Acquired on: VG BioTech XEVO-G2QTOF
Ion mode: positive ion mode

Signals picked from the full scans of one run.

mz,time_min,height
133.058,9.46,1.5e2
90.505,9.47,4.3e2
493.395,9.47,2.8e2
476.377,9.47,1.9e2
251.135,9.47,1.4e2
182.959,9.47,1.4e2
156.991,9.49,2.2e2
475.371,9.50,1.6e2
520.334,9.50,3.1e2
140.995,9.50,1.7e2
121.068,9.50,1.3e2
148.059,9.51,2.9e2
111.519,9.52,5.4e2
186.985,9.52,2.3e2
147.928,9.52,1.3e2
284.906,9.52,1.6e2
148.061,9.52,2.5e2
149.929,9.53,1.6e2
527.424,9.54,2.8e2
186.979,9.54,3.6e2
156.990,9.54,2.0e2
281.247,9.54,1.9e2
279.232,9.55,6.8e2
255.231,9.55,2.7e2
158.962,9.55,2.2e2
251.139,9.55,1.7e2
510.375,9.55,1.5e2
473.363,9.55,4.8e2
91.503,9.55,2.9e2
521.285,9.55,2.3e2
531.371,9.56,2.2e2
182.960,9.56,1.6e2
522.294,9.56,1.4e2
554.443,9.56,8.9e2
491.390,9.56,4.6e2
473.353,9.56,2.6e2
540.424,9.56,1.9e2
549.360,9.56,1.8e2
500.350,9.56,1.6e2
447.306,9.56,1.4e2
526.412,9.57,9.0e2
492.376,9.57,3.1e2
555.437,9.57,2.7e2
520.339,9.57,1.4e2
510.396,9.57,2.3e2
141.982,9.57,1.7e2
265.145,9.57,1.5e2
284.909,9.57,1.4e2
431.319,9.57,1.3e2
147.930,9.57,1.2e2
549.342,9.58,3.1e2
113.014,9.58,2.0e2
116.073,9.58,1.7e2
496.332,9.58,2.8e2
140.996,9.58,2.1e2
528.396,9.58,1.6e2
156.994,9.58,1.5e2
158.958,9.58,1.4e2
496.346,9.59,3.6e2
475.379,9.59,2.0e2
528.409,9.59,1.8e2
548.354,9.59,1.4e2
90.512,9.59,1.3e2
355.416,9.60,1.4e2
511.402,9.60,2.7e2
500.363,9.60,1.8e2
171.153,9.60,1.4e2
110.020,9.60,2.6e2
163.036,9.60,2.2e2
104.105,9.60,1.8e2
255.221,9.60,1.7e2
138.054,9.60,1.6e2
509.341,9.60,1.4e2
354.413,9.61,2.4e2
188.958,9.61,1.9e2
140.993,9.61,1.4e2
111.521,9.61,5.1e2
548.343,9.61,2.8e2
112.520,9.61,2.5e2
492.382,9.61,1.3e2
555.445,9.62,2.2e2
101.070,9.62,1.4e2
527.414,9.62,2.2e2
163.040,9.62,1.9e2
128.105,9.62,1.4e2
94.044,9.62,1.4e2
475.375,9.62,2.2e2
521.292,9.62,2.0e2
203.181,9.63,2.8e2
169.089,9.63,2.3e2
149.929,9.63,1.6e2
251.139,9.63,1.4e2
279.225,9.63,2.3e2
99.510,9.63,1.7e2
297.239,9.63,1.5e2
224.168,9.64,1.7e2
223.992,9.64,1.5e2
186.983,9.64,2.8e2
526.409,9.64,2.7e2
131.532,9.64,1.7e2
85.075,9.64,1.5e2
114.017,9.64,1.2e2
437.264,9.66,4.0e2
483.335,9.66,2.0e2
102.034,9.66,1.7e2
437.281,9.66,1.3e2
112.518,9.67,3.6e2
163.037,9.67,2.4e2
454.290,9.67,3.4e2
509.371,9.67,3.1e2
186.979,9.67,3.1e2
156.993,9.67,2.2e2
473.367,9.68,4.0e2
554.451,9.68,3.8e2
475.224,9.68,3.0e2
531.367,9.68,2.4e2
454.297,9.68,3.0e2
540.428,9.68,1.6e2
437.271,9.69,5.0e2
110.022,9.69,2.3e2
91.505,9.69,1.7e2
281.248,9.69,1.5e2
420.261,9.69,1.3e2
491.371,9.69,6.2e2
335.255,9.69,3.6e2
91.502,9.69,2.6e2
90.501,9.69,2.0e2
224.162,9.69,1.6e2
156.989,9.69,1.5e2
142.124,9.70,3.8e2
511.392,9.70,1.4e2
510.380,9.70,2.6e2
267.176,9.70,2.3e2
269.185,9.70,1.4e2
223.981,9.70,1.6e2
284.910,9.71,1.8e2
190.957,9.71,1.3e2
186.985,9.71,1.7e2
520.340,9.71,1.4e2
133.061,9.72,2.2e2
354.402,9.72,1.7e2
555.444,9.72,1.7e2
527.418,9.72,1.3e2
102.032,9.72,1.3e2
140.996,9.73,3.0e2
469.260,9.73,1.5e2
186.979,9.73,2.5e2
510.390,9.73,2.1e2
130.050,9.74,3.2e2
335.261,9.74,2.3e2
101.069,9.74,1.5e2
297.240,9.75,1.6e2
283.261,9.75,1.7e2
224.158,9.75,1.2e2
156.991,9.76,1.5e2
251.139,9.76,2.0e2
186.983,9.76,2.9e2
140.994,9.76,2.1e2
128.105,9.76,1.4e2
203.183,9.77,2.4e2
163.041,9.77,2.0e2
182.961,9.77,1.7e2
595.296,9.77,1.7e2
188.961,9.77,1.6e2
224.162,9.77,1.5e2
169.086,9.77,3.3e2
454.299,9.77,3.2e2
131.533,9.77,2.4e2
147.930,9.77,1.3e2
203.175,9.78,2.5e2
163.036,9.78,2.3e2
147.076,9.78,2.0e2
277.179,9.78,1.6e2
90.505,9.78,5.9e2
158.966,9.78,1.6e2
148.063,9.78,2.2e2
91.504,9.79,2.4e2
110.020,9.79,2.1e2
283.263,9.79,1.3e2
121.063,9.80,2.0e2
188.954,9.80,1.4e2
138.055,9.80,1.4e2
141.983,9.81,2.2e2
255.232,9.81,3.4e2
111.521,9.84,5.5e2
497.350,9.84,3.6e2
94.045,9.84,2.8e2
153.125,9.84,1.7e2
251.136,9.84,1.6e2
281.252,9.84,1.5e2
128.106,9.84,1.3e2
524.395,9.85,1.6e2
186.981,9.86,3.9e2
355.282,9.86,1.6e2
530.420,9.86,1.3e2
431.312,9.86,5.6e2
550.365,9.86,2.3e2
148.054,9.86,1.5e2
295.232,9.87,2.4e2
458.377,9.87,1.7e2
